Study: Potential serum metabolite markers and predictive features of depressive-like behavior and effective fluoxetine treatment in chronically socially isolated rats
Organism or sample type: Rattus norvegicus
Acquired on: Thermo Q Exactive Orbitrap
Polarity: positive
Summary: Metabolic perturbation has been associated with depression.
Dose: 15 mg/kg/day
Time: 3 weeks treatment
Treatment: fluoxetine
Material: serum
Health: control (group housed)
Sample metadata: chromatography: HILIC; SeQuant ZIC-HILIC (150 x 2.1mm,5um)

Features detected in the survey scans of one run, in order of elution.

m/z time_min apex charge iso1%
229.1175 11.30 1.3e5 - -
182.0807 11.30 1.1e5 - -
356.1456 11.30 1.1e5 - -
786.5966 11.30 8.4e4 - -
167.0122 11.30 6.9e4 - -
816.7006 11.30 4.9e4 - -
132.0697 11.35 7.2e5 - -
132.0668 11.35 6.0e5 - -
125.0149 11.35 4.3e5 - -
70.0651 11.41 7.0e5 - -
169.9853 11.41 4.8e5 - -
115.0693 11.41 2.2e5 - -
83.0399 11.41 7.0e4 - -
435.9781 11.46 1.2e5 - -
106.0391 11.52 1.3e6 - -
104.9922 11.52 1.1e6 - -
226.9361 11.52 7.3e5 - -
703.3633 11.52 7.2e5 - -
607.8887 11.52 4.3e5 - -
430.9434 11.52 3.4e5 - -
338.9641 11.52 3.3e5 - -
846.3468 11.52 2.7e5 - -
744.3641 11.52 2.5e5 - -
430.8880 11.52 2.5e5 - -
216.9222 11.52 2.4e5 - -
294.9556 11.52 2.3e5 - -
778.3571 11.52 2.2e5 - -
105.0539 11.52 2.2e5 - -
814.8743 11.52 1.7e5 - -
202.9898 11.52 1.7e5 - -
132.9869 11.52 1.6e5 - -
189.1229 11.52 1.6e5 - -
105.0134 11.52 1.6e5 - -
746.8873 11.52 1.6e5 - -
80.9477 11.52 1.4e5 - -
73.7333 11.52 1.4e5 - -
503.9659 11.52 1.3e5 - -
268.9615 11.52 1.3e5 - -
420.8836 11.52 1.2e5 - -
594.9185 11.52 1.2e5 - -
305.9598 11.52 9.2e4 - -
242.9246 11.52 8.9e4 - -
149.0182 11.52 6.8e4 - -
270.9769 11.57 1.5e6 1 7
199.9902 11.57 1.3e6 1 6
784.8639 11.57 1.2e6 1 16
105.0459 11.57 1.1e6 - -
65.0128 11.57 1.0e6 - -
140.0679 11.57 1.0e6 - -
70.5405 11.57 1.0e6 - -
811.8500 11.57 8.9e5 - -
771.3505 11.57 8.7e5 - -
777.8564 11.57 8.4e5 - -
852.8506 11.57 8.4e5 1 20
90.9735 11.57 8.3e5 - -
743.8631 11.57 7.2e5 - -
709.8694 11.57 6.8e5 - -
737.3571 11.57 6.8e5 - -
839.3374 11.57 6.5e5 - -
669.3697 11.57 6.4e5 2 42
532.8938 11.57 6.3e5 - -
845.8431 11.57 6.0e5 - -
474.9388 11.57 5.7e5 - -
158.9570 11.57 5.7e5 - -
78.0946 11.57 5.7e5 - -
873.3301 11.57 5.5e5 2 63
641.8819 11.57 5.2e5 - -
675.8763 11.57 5.1e5 - -
635.3762 11.57 5.0e5 - -
879.8366 11.57 4.4e5 - -
601.3829 11.57 4.3e5 - -
173.0781 11.57 4.2e5 - -
105.0470 11.57 4.0e5 - -
406.9516 11.57 3.8e5 - -
82.0262 11.57 3.4e5 - -
85.6486 11.57 3.1e5 - -
146.0185 11.57 3.1e5 - -
90.9802 11.57 2.9e5 - -
105.0478 11.57 2.7e5 - -
678.9010 11.57 2.5e5 - -
812.3510 11.57 2.5e5 - -
710.3706 11.57 2.4e5 - -
573.8953 11.57 2.3e5 - -
93.2029 11.57 2.3e5 - -
184.0940 11.57 2.0e5 - -
676.3770 11.57 2.0e5 - -
90.7299 11.57 2.0e5 - -
107.7266 11.57 1.8e5 - -
105.0350 11.57 1.8e5 - -
158.9733 11.57 1.7e5 - -
176.0292 11.57 1.6e5 - -
90.9810 11.57 1.5e5 - -
124.7234 11.57 1.3e5 - -
132.9999 11.57 1.3e5 - -
390.9560 11.57 1.2e5 - -
464.9068 11.57 1.2e5 - -
90.9709 11.57 1.1e5 - -
526.9316 11.57 1.1e5 - -
291.1656 11.57 1.0e5 - -
62.9810 11.57 9.0e4 - -
